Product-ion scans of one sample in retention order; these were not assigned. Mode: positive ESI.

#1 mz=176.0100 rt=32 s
msms <- data.frame(mz = c(77.989, 83.047, 86.001, 86.990, 87.999, 95.009, 95.108, 95.999, 97.997, 99.005, 104.014, 116.997, 125.010, 134.982, 146.009, 156.983),
  intensity = c(13, 11, 32, 19, 5, 100, 13, 19, 10, 10, 55, 24, 22, 5, 48, 8))

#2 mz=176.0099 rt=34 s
msms <- data.frame(mz = c(79.019, 85.933, 86.004, 86.994, 95.009, 95.999, 104.015, 116.004, 118.947, 118.993, 125.010, 136.956, 146.005),
  intensity = c(6, 5, 31, 8, 100, 34, 34, 24, 5, 6, 18, 5, 7))

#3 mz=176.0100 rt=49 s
msms <- data.frame(mz = c(77.986, 86.004, 87.995, 90.971, 95.009, 95.069, 96.001, 96.994, 104.014, 109.988, 116.006, 116.151, 116.997, 120.918, 120.962, 125.011, 137.004, 138.971),
  intensity = c(7, 18, 8, 9, 100, 12, 17, 8, 33, 5, 26, 8, 5, 5, 4, 6, 8, 5))

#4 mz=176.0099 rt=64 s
msms <- data.frame(mz = c(76.996, 86.003, 95.009, 95.076, 103.888, 104.013, 107.001, 107.997, 116.007, 117.004, 125.010, 126.012, 130.022, 146.007),
  intensity = c(36, 58, 100, 11, 4, 76, 8, 9, 42, 14, 36, 10, 7, 42))

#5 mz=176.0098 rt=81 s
msms <- data.frame(mz = c(76.998, 86.003, 86.040, 86.991, 90.002, 95.009, 96.000, 104.015, 107.001, 109.985, 110.998, 116.006, 118.023, 125.012, 136.996, 146.008, 160.179),
  intensity = c(10, 53, 6, 16, 14, 100, 11, 53, 8, 9, 6, 38, 9, 7, 9, 14, 3))

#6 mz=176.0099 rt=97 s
msms <- data.frame(mz = c(72.053, 86.005, 95.010, 96.000, 104.012, 105.012, 107.000, 116.005, 118.009, 125.012, 146.007),
  intensity = c(8, 21, 64, 34, 43, 8, 14, 100, 10, 30, 8))

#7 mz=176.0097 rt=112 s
msms <- data.frame(mz = c(77.991, 86.004, 95.009, 95.092, 96.006, 96.991, 97.997, 103.032, 104.015, 107.008, 108.996, 116.006, 125.012, 146.005, 157.989),
  intensity = c(3, 55, 100, 8, 19, 7, 7, 3, 38, 11, 4, 27, 10, 3, 4))

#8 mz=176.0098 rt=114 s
msms <- data.frame(mz = c(86.003, 86.993, 95.008, 95.999, 97.005, 97.994, 99.004, 104.014, 107.999, 108.991, 110.937, 116.006, 117.999, 125.010, 134.019, 146.006, 171.002),
  intensity = c(43, 13, 100, 5, 8, 4, 7, 48, 9, 6, 2, 37, 7, 15, 5, 12, 3))

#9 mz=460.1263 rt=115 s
msms <- data.frame(mz = c(109.089, 124.031, 147.043, 152.009, 152.034, 153.013, 153.038, 170.044, 213.195, 216.065, 231.126, 245.048, 253.045, 268.033, 415.290, 442.105),
  intensity = c(7, 8, 100, 10, 47, 9, 10, 4, 7, 7, 9, 12, 8, 7, 5, 6))

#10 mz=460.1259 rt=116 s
msms <- data.frame(mz = c(109.064, 119.054, 120.058, 138.014, 147.043, 152.036, 153.019, 176.986, 188.071, 204.036, 215.063, 219.030, 247.058, 256.025, 303.055, 305.017, 328.999, 337.209, 442.108),
  intensity = c(9, 11, 10, 6, 54, 100, 51, 7, 15, 8, 5, 4, 14, 6, 6, 5, 6, 5, 8))

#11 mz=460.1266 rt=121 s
msms <- data.frame(mz = c(107.013, 116.987, 118.997, 119.049, 124.036, 131.070, 133.085, 143.032, 147.043, 148.045, 149.127, 152.034, 153.001, 153.018, 174.983, 214.997, 341.067, 399.243, 442.100, 442.130),
  intensity = c(3, 5, 9, 38, 5, 3, 3, 4, 85, 13, 4, 100, 5, 19, 4, 4, 6, 3, 3, 4))

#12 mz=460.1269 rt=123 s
msms <- data.frame(mz = c(119.049, 127.041, 147.045, 152.034, 153.022, 213.039, 265.144, 292.115, 313.104, 383.044, 429.056),
  intensity = c(31, 8, 100, 82, 48, 5, 7, 3, 7, 5, 8))

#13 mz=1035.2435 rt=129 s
msms <- data.frame(mz = c(295.062, 307.066, 325.071, 337.072, 349.073, 379.084, 391.083, 392.086, 397.094, 409.094, 427.104, 445.101, 451.106, 463.103, 469.115, 481.117, 499.125, 500.137, 517.136, 518.142, 535.148, 536.149),
  intensity = c(6, 5, 11, 9, 7, 21, 20, 6, 9, 16, 18, 10, 8, 7, 17, 17, 26, 5, 26, 7, 100, 20))

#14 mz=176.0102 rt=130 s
msms <- data.frame(mz = c(77.000, 86.003, 87.988, 95.011, 95.071, 104.015, 107.000, 108.009, 120.003, 120.962, 125.012, 137.004, 146.008),
  intensity = c(14, 16, 6, 100, 4, 41, 19, 7, 12, 5, 17, 7, 7))

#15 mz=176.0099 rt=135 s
msms <- data.frame(mz = c(86.003, 87.002, 95.008, 96.003, 97.996, 104.015, 104.042, 116.006, 125.011, 136.957),
  intensity = c(44, 8, 100, 19, 5, 39, 6, 85, 28, 5))

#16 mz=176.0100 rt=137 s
msms <- data.frame(mz = c(77.989, 86.003, 86.981, 86.994, 87.928, 88.001, 95.009, 95.049, 96.000, 97.005, 99.973, 104.014, 105.017, 107.001, 109.989, 116.007, 117.003, 118.942, 125.008, 146.008, 156.980),
  intensity = c(5, 15, 11, 10, 4, 5, 100, 2, 11, 7, 4, 44, 11, 5, 3, 31, 5, 6, 5, 12, 6))

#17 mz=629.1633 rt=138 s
msms <- data.frame(mz = c(70.059, 96.044, 119.049, 143.037, 146.062, 147.044, 148.049, 152.034, 152.999, 153.018, 153.036, 158.079, 167.071, 221.071, 232.060, 260.066, 344.170, 442.113, 460.122, 488.195, 499.263, 540.137),
  intensity = c(3, 4, 4, 8, 6, 53, 7, 100, 4, 15, 9, 4, 3, 3, 4, 5, 5, 12, 9, 4, 4, 4))

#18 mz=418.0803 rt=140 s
msms <- data.frame(mz = c(98.977, 121.029, 161.135, 163.039, 165.007, 182.023, 205.015, 237.023, 243.066, 268.047, 299.062, 317.067, 318.068, 319.071, 321.042, 331.056, 333.048, 349.077, 363.057, 391.039, 392.032, 409.046),
  intensity = c(5, 5, 4, 6, 6, 4, 5, 7, 15, 7, 4, 100, 10, 9, 5, 4, 4, 8, 14, 20, 4, 21))

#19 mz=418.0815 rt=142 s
msms <- data.frame(mz = c(78.046, 85.030, 110.978, 133.101, 142.999, 167.034, 167.070, 170.979, 219.020, 237.026, 237.055, 292.996, 301.012, 316.988, 317.038, 317.067, 318.069, 339.037, 349.043, 363.063, 391.049, 409.049),
  intensity = c(11, 14, 11, 9, 13, 9, 25, 9, 10, 25, 11, 9, 13, 10, 22, 100, 28, 11, 10, 31, 16, 34))

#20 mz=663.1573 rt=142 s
msms <- data.frame(mz = c(104.107, 119.050, 131.049, 132.102, 139.019, 147.047, 185.042, 239.169, 262.182, 307.154, 343.139, 347.097, 348.096, 389.145, 398.091, 467.358, 501.102, 502.095, 535.180, 552.816, 603.174, 663.163),
  intensity = c(5, 8, 5, 5, 5, 7, 6, 7, 6, 5, 9, 36, 14, 7, 5, 5, 5, 5, 5, 6, 5, 100))

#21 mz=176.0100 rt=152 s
msms <- data.frame(mz = c(76.998, 79.021, 86.005, 86.993, 87.058, 88.001, 95.009, 96.007, 97.005, 104.015, 116.005, 117.998, 118.949, 120.960, 125.010, 146.008, 147.006),
  intensity = c(7, 10, 45, 11, 6, 4, 98, 21, 10, 100, 29, 6, 4, 5, 34, 7, 11))

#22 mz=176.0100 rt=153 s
msms <- data.frame(mz = c(86.004, 86.995, 87.928, 90.895, 95.009, 95.998, 97.001, 97.918, 98.989, 103.993, 104.014, 105.011, 106.999, 107.986, 108.996, 116.007, 121.028, 125.012, 137.000, 146.005, 146.079, 156.987),
  intensity = c(26, 6, 5, 5, 100, 13, 6, 6, 5, 10, 33, 4, 5, 6, 6, 26, 5, 11, 5, 8, 4, 4))

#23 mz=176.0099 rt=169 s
msms <- data.frame(mz = c(76.994, 77.989, 83.936, 86.004, 86.993, 87.997, 95.009, 96.006, 99.000, 100.092, 104.014, 110.999, 116.006, 116.153, 117.998, 125.013, 136.955, 146.008, 170.995),
  intensity = c(6, 15, 7, 28, 9, 6, 100, 16, 4, 2, 38, 6, 30, 8, 4, 3, 4, 45, 3))

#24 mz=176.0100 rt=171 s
msms <- data.frame(mz = c(77.986, 86.003, 86.983, 89.922, 89.943, 95.009, 95.061, 95.998, 104.014, 107.002, 107.983, 109.987, 116.006, 116.969, 118.001, 120.003, 125.011, 136.956, 146.007, 154.970),
  intensity = c(5, 73, 5, 2, 6, 100, 7, 22, 55, 5, 5, 4, 63, 3, 5, 5, 36, 5, 9, 3))

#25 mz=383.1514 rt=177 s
msms <- data.frame(mz = c(165.017, 225.055, 239.066, 251.071, 267.066, 268.071, 278.057, 279.063, 281.051, 281.079, 293.084, 294.094, 295.056, 296.066, 297.075, 308.107, 311.092, 312.096, 323.130, 351.123, 352.124, 383.152),
  intensity = c(3, 9, 3, 3, 47, 17, 4, 8, 5, 5, 4, 4, 5, 3, 7, 5, 97, 14, 17, 31, 7, 100))

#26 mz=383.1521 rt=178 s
msms <- data.frame(mz = c(165.020, 225.055, 238.068, 239.069, 240.079, 251.069, 267.066, 268.072, 269.081, 278.059, 279.067, 281.042, 281.087, 295.060, 297.081, 308.107, 311.092, 312.092, 323.127, 351.121, 352.127, 383.150),
  intensity = c(6, 14, 5, 8, 5, 7, 57, 18, 5, 11, 13, 5, 6, 7, 18, 8, 100, 16, 9, 29, 9, 88))

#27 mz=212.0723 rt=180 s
msms <- data.frame(mz = c(89.038, 115.056, 124.032, 128.059, 129.068, 139.018, 139.054, 140.051, 141.056, 145.066, 154.061, 155.044, 155.071, 156.080, 166.064, 167.073, 182.031, 183.066, 184.077, 185.090, 194.063, 212.071),
  intensity = c(1, 2, 2, 2, 2, 1, 16, 8, 1, 1, 6, 1, 2, 9, 13, 2, 1, 2, 6, 1, 11, 100))

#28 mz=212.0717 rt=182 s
msms <- data.frame(mz = c(86.097, 95.008, 115.053, 139.057, 140.048, 152.108, 154.070, 155.073, 156.082, 166.065, 167.073, 173.997, 184.076, 194.052, 212.070),
  intensity = c(8, 9, 6, 29, 9, 7, 9, 14, 5, 18, 18, 6, 19, 5, 100))

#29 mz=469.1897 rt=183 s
msms <- data.frame(mz = c(295.059, 309.076, 321.079, 323.055, 337.105, 339.086, 361.103, 361.310, 362.123, 363.009, 363.097, 363.125, 377.143, 379.120, 380.117, 393.135, 397.123, 398.140, 411.144, 437.164, 451.183, 469.186),
  intensity = c(2, 3, 9, 3, 8, 2, 11, 2, 2, 2, 2, 2, 2, 8, 3, 4, 3, 2, 13, 3, 5, 100))

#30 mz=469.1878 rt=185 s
msms <- data.frame(mz = c(153.016, 308.065, 309.076, 310.075, 311.055, 323.096, 325.068, 326.078, 339.084, 349.111, 350.111, 361.109, 365.103, 366.111, 377.137, 379.129, 380.135, 397.128, 398.075, 398.138, 399.140, 469.189),
  intensity = c(2, 3, 22, 4, 7, 3, 2, 2, 1, 13, 4, 3, 4, 2, 3, 3, 2, 2, 2, 17, 4, 100))

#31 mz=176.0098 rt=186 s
msms <- data.frame(mz = c(77.000, 77.989, 79.020, 86.003, 87.002, 87.999, 95.009, 95.989, 96.011, 99.007, 102.948, 104.014, 104.996, 107.003, 116.006, 117.999, 118.947, 118.994, 125.013, 126.010, 137.001, 146.011),
  intensity = c(6, 8, 16, 26, 4, 4, 100, 8, 6, 6, 4, 52, 8, 5, 39, 11, 3, 3, 11, 5, 4, 15))

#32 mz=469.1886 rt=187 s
msms <- data.frame(mz = c(135.047, 153.022, 202.101, 308.062, 309.074, 310.086, 311.056, 324.093, 325.120, 326.071, 337.113, 339.082, 349.103, 361.104, 377.130, 378.104, 378.145, 379.120, 397.128, 398.140, 399.142, 469.188),
  intensity = c(2, 3, 2, 6, 21, 4, 3, 4, 3, 2, 2, 6, 4, 3, 3, 3, 2, 7, 4, 12, 4, 100))

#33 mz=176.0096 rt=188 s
msms <- data.frame(mz = c(76.996, 77.991, 86.002, 86.992, 95.009, 96.001, 97.994, 100.011, 102.949, 104.014, 105.017, 106.952, 116.006, 116.109, 117.058, 118.000, 125.010, 138.996, 146.014),
  intensity = c(27, 12, 25, 15, 100, 9, 5, 4, 2, 60, 5, 4, 58, 5, 5, 7, 6, 5, 5))

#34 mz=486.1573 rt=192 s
msms <- data.frame(mz = c(226.050, 342.073, 356.093, 361.060, 371.085, 376.081, 386.068, 398.138, 400.076, 412.082, 418.092, 426.137, 430.092, 431.101, 444.109, 445.109, 453.122, 453.158, 454.161, 456.110, 468.147, 486.156),
  intensity = c(6, 2, 2, 3, 3, 6, 3, 2, 2, 4, 6, 2, 19, 2, 21, 4, 2, 2, 2, 2, 6, 100))

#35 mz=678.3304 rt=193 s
msms <- data.frame(mz = c(203.034, 215.071, 217.049, 229.084, 243.102, 255.102, 257.080, 271.097, 275.090, 289.107, 331.154, 332.157),
  intensity = c(11, 2, 6, 3, 2, 2, 5, 4, 6, 7, 100, 17))

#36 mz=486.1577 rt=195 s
msms <- data.frame(mz = c(79.018, 176.039, 189.056, 205.048, 213.066, 219.066, 224.072, 226.055, 243.102, 302.042, 305.033, 307.108, 338.077, 349.099, 353.089, 371.117, 396.091, 426.132, 430.092, 453.124, 453.153, 486.159),
  intensity = c(16, 10, 10, 29, 10, 30, 12, 11, 17, 15, 14, 10, 19, 18, 38, 10, 13, 10, 25, 30, 41, 100))

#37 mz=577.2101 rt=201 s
msms <- data.frame(mz = c(231.066, 241.048, 243.064, 257.081, 259.060, 260.064, 274.085, 289.107, 290.111),
  intensity = c(3, 3, 6, 11, 19, 3, 6, 100, 14))

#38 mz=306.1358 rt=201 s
msms <- data.frame(mz = c(79.021, 158.075, 168.057, 198.009, 213.058, 216.049, 228.039, 231.062, 233.041, 242.058, 243.071, 244.036, 245.032, 257.077, 258.050, 258.090, 259.060, 260.061, 273.080, 274.088, 289.107, 290.111),
  intensity = c(8, 6, 5, 6, 15, 13, 7, 16, 7, 18, 10, 16, 5, 13, 9, 10, 52, 9, 8, 6, 100, 17))

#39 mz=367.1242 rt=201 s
msms <- data.frame(mz = c(185.062, 197.057, 213.052, 216.041, 229.050, 231.027, 231.065, 233.043, 241.050, 242.057, 243.062, 244.040, 257.081, 259.061, 260.064, 273.081, 274.081, 289.107, 290.113),
  intensity = c(3, 2, 4, 4, 2, 2, 10, 3, 5, 6, 6, 5, 14, 27, 5, 5, 9, 100, 14))

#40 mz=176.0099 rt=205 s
msms <- data.frame(mz = c(86.004, 86.997, 87.930, 88.001, 94.985, 95.009, 96.004, 104.014, 107.000, 107.032, 108.998, 116.006, 118.000, 120.958, 125.011, 137.003, 156.990, 160.111),
  intensity = c(38, 13, 3, 6, 4, 100, 9, 37, 5, 2, 4, 41, 15, 4, 15, 4, 5, 5))

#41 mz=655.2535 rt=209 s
msms <- data.frame(mz = c(105.042, 137.092, 203.037, 253.082, 256.100, 272.061, 282.087, 289.085, 293.116, 321.058, 321.115, 323.125, 339.121, 340.123, 347.150, 349.119, 350.112, 352.122, 367.121, 368.115, 409.042, 528.157),
  intensity = c(4, 3, 7, 5, 3, 4, 54, 3, 3, 3, 4, 3, 100, 21, 3, 3, 3, 3, 8, 5, 3, 4))

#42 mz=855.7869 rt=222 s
msms <- data.frame(mz = c(184.077, 324.059, 333.065, 335.132, 339.083, 348.089, 349.090, 363.113, 372.117, 506.138, 506.650, 520.347, 521.170, 521.672, 522.172, 522.676, 523.179),
  intensity = c(4, 26, 10, 5, 7, 44, 6, 18, 5, 3, 3, 3, 100, 67, 26, 5, 3))

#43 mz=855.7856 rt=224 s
msms <- data.frame(mz = c(153.015, 184.064, 324.056, 324.255, 333.062, 335.122, 339.081, 339.309, 339.352, 348.087, 349.089, 363.109, 372.110, 497.083, 506.132, 507.143, 521.164, 521.673, 522.159, 522.685, 589.084, 688.876),
  intensity = c(4, 5, 35, 5, 25, 12, 10, 5, 4, 49, 9, 7, 13, 4, 5, 4, 100, 51, 7, 9, 4, 4))

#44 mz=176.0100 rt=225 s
msms <- data.frame(mz = c(77.986, 78.992, 86.003, 86.101, 86.991, 94.980, 95.009, 96.003, 104.015, 107.001, 108.994, 109.987, 116.004, 118.995, 125.010, 136.964, 146.003),
  intensity = c(14, 9, 27, 8, 20, 6, 100, 4, 37, 23, 4, 6, 32, 6, 21, 5, 12))

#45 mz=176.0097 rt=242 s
msms <- data.frame(mz = c(86.991, 89.087, 93.876, 95.008, 95.997, 104.014, 116.004, 116.992, 118.945, 136.999, 146.007),
  intensity = c(11, 5, 9, 100, 11, 89, 15, 8, 9, 10, 19))

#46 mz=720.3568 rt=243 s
msms <- data.frame(mz = c(165.017, 177.019, 193.062, 217.065, 225.093, 226.094, 237.091, 249.087, 250.092, 252.101, 254.116, 266.119, 267.123, 369.078, 401.104, 402.105, 418.132, 435.216, 450.161, 688.331, 689.340, 720.358),
  intensity = c(37, 21, 22, 12, 20, 9, 37, 13, 9, 13, 9, 41, 19, 12, 34, 9, 42, 24, 15, 57, 20, 100))

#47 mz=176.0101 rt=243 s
msms <- data.frame(mz = c(76.999, 77.988, 81.880, 81.901, 86.005, 95.010, 96.000, 104.015, 107.001, 116.006, 125.009, 126.011, 146.009),
  intensity = c(18, 13, 16, 7, 11, 100, 17, 34, 25, 10, 5, 9, 17))

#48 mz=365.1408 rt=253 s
msms <- data.frame(mz = c(77.039, 95.049, 105.033, 106.039, 109.101, 135.042, 149.060, 155.059, 159.043, 163.041, 173.091, 177.047, 189.086, 191.076, 191.107, 219.058, 219.104, 220.108, 233.063, 286.310, 286.347, 347.359),
  intensity = c(9, 8, 98, 10, 13, 7, 7, 11, 8, 7, 7, 17, 7, 16, 6, 8, 100, 7, 8, 10, 6, 19))

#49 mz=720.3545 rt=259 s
msms <- data.frame(mz = c(165.020, 193.046, 217.063, 226.088, 234.089, 249.093, 252.102, 253.108, 254.116, 266.115, 271.206, 363.075, 401.099, 418.078, 418.127, 419.134, 435.210, 688.252, 688.328, 689.331, 690.331, 720.359),
  intensity = c(36, 7, 6, 10, 6, 13, 30, 8, 7, 17, 8, 11, 15, 5, 28, 7, 15, 6, 100, 43, 13, 53))

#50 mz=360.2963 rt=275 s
msms <- data.frame(mz = c(79.021, 79.054, 83.088, 97.066, 97.101, 107.085, 121.095, 128.110, 135.118, 137.129, 139.111, 149.134, 153.133, 170.151, 184.171, 223.207, 240.279, 247.241, 265.259, 266.263, 282.281, 283.285),
  intensity = c(100, 4, 10, 6, 5, 5, 5, 5, 5, 5, 6, 6, 6, 6, 9, 6, 9, 20, 11, 8, 49, 12))

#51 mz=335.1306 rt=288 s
msms <- data.frame(mz = c(105.045, 129.035, 135.042, 196.959, 200.049, 201.050, 203.031, 204.037, 215.067, 217.057, 221.042, 267.069, 277.098, 302.088, 303.100, 305.010, 305.040, 305.080, 306.083, 307.092, 317.112, 335.127),
  intensity = c(2, 2, 2, 2, 4, 2, 28, 5, 3, 2, 2, 2, 5, 5, 4, 2, 2, 65, 10, 2, 2, 100))

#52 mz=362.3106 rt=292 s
msms <- data.frame(mz = c(71.089, 74.061, 79.020, 102.091, 153.128, 270.892, 284.295, 285.299),
  intensity = c(2, 3, 30, 2, 3, 4, 100, 21))

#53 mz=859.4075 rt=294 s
msms <- data.frame(mz = c(153.018, 177.019, 179.033, 205.051, 229.125, 297.188, 321.076, 351.127, 363.124, 365.139, 393.173, 419.187, 420.192, 445.175, 497.125, 571.201, 572.202, 589.209, 689.385, 785.344, 841.394, 842.408),
  intensity = c(100, 10, 9, 18, 13, 14, 21, 11, 21, 9, 9, 72, 18, 15, 11, 96, 36, 11, 12, 13, 27, 16))

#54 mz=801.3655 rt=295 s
msms <- data.frame(mz = c(111.008, 153.019, 154.024, 165.019, 173.060, 177.020, 179.034, 191.072, 229.123, 241.123, 277.124, 297.184, 323.097, 353.137, 379.154, 405.137, 457.094, 475.106, 531.167, 532.174, 745.304, 801.371),
  intensity = c(8, 80, 12, 30, 13, 8, 10, 7, 21, 8, 10, 36, 9, 10, 16, 17, 18, 8, 100, 36, 12, 23))

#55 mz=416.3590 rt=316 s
msms <- data.frame(mz = c(79.021, 80.026, 83.084, 95.085, 97.063, 100.075, 107.086, 109.099, 111.115, 114.095, 122.106, 135.116, 149.135, 167.142, 184.167, 296.286, 303.301, 321.313, 322.317, 338.295, 338.344, 339.346),
  intensity = c(100, 3, 6, 7, 3, 4, 7, 4, 4, 4, 3, 3, 7, 3, 6, 3, 9, 12, 6, 3, 76, 15))

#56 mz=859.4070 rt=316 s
msms <- data.frame(mz = c(147.080, 153.018, 154.021, 171.030, 179.034, 180.038, 185.060, 193.050, 271.206, 281.080, 282.088, 299.092, 311.093, 355.156, 363.120, 367.156, 368.159, 379.156, 423.218, 424.220, 437.199, 438.198),
  intensity = c(5, 100, 11, 24, 56, 10, 7, 10, 10, 25, 8, 28, 6, 11, 6, 21, 5, 21, 95, 24, 21, 5))

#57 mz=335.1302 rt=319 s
msms <- data.frame(mz = c(69.999, 118.968, 129.033, 147.044, 175.045, 187.087, 203.037, 204.047, 253.091, 258.283, 277.086, 300.908, 302.093, 303.109, 305.016, 305.087, 306.084, 317.126, 318.101, 319.027, 320.126, 335.135),
  intensity = c(4, 4, 3, 3, 4, 4, 51, 7, 3, 3, 5, 3, 8, 5, 6, 87, 26, 5, 3, 3, 4, 100))

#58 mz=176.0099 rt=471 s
msms <- data.frame(mz = c(76.997, 77.989, 86.004, 86.992, 95.010, 95.096, 96.003, 104.015, 107.002, 107.994, 109.991, 116.007, 116.997, 125.013, 134.981, 137.002, 146.008),
  intensity = c(7, 3, 45, 12, 100, 3, 11, 47, 7, 2, 2, 44, 3, 13, 2, 2, 14))

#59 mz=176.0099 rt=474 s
msms <- data.frame(mz = c(76.998, 77.988, 86.004, 86.995, 95.009, 96.001, 96.999, 104.015, 107.000, 107.996, 109.990, 116.006, 116.995, 117.999, 125.011, 146.008),
  intensity = c(8, 4, 34, 9, 100, 8, 3, 48, 5, 2, 2, 35, 2, 2, 21, 9))

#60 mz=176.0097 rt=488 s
msms <- data.frame(mz = c(70.980, 76.998, 77.988, 86.002, 86.065, 86.991, 87.998, 94.986, 95.010, 96.001, 97.004, 99.007, 99.080, 104.015, 107.003, 116.006, 116.102, 117.997, 125.015, 136.955, 146.009, 154.970),
  intensity = c(3, 11, 5, 28, 3, 3, 4, 4, 100, 9, 5, 3, 3, 65, 7, 32, 3, 6, 6, 3, 25, 4))

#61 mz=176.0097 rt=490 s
msms <- data.frame(mz = c(76.999, 86.004, 94.987, 95.009, 95.997, 104.014, 104.106, 105.012, 109.986, 116.005, 118.993, 125.012, 137.001, 137.028, 146.009, 147.011, 152.981, 156.979),
  intensity = c(5, 52, 6, 100, 15, 61, 3, 5, 5, 28, 4, 21, 14, 5, 10, 7, 4, 4))

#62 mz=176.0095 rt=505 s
msms <- data.frame(mz = c(76.998, 85.982, 86.004, 87.990, 94.976, 95.008, 95.995, 102.953, 104.014, 107.994, 108.994, 115.005, 116.005, 125.009, 136.950),
  intensity = c(11, 11, 100, 7, 8, 64, 9, 3, 50, 9, 6, 8, 44, 15, 8))

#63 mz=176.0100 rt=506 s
msms <- data.frame(mz = c(76.996, 86.001, 86.994, 94.925, 95.009, 95.997, 104.014, 107.004, 109.862, 116.009, 119.983, 125.012, 156.984),
  intensity = c(4, 28, 30, 11, 100, 24, 47, 6, 5, 48, 10, 11, 6))

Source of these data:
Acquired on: Maxis II HD Bruker q-TOF
This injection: material: 5-(hydroxymethyl)-2-(2-hydroxy-6-methylheptan-2-yl)phenol; run type: standard
Data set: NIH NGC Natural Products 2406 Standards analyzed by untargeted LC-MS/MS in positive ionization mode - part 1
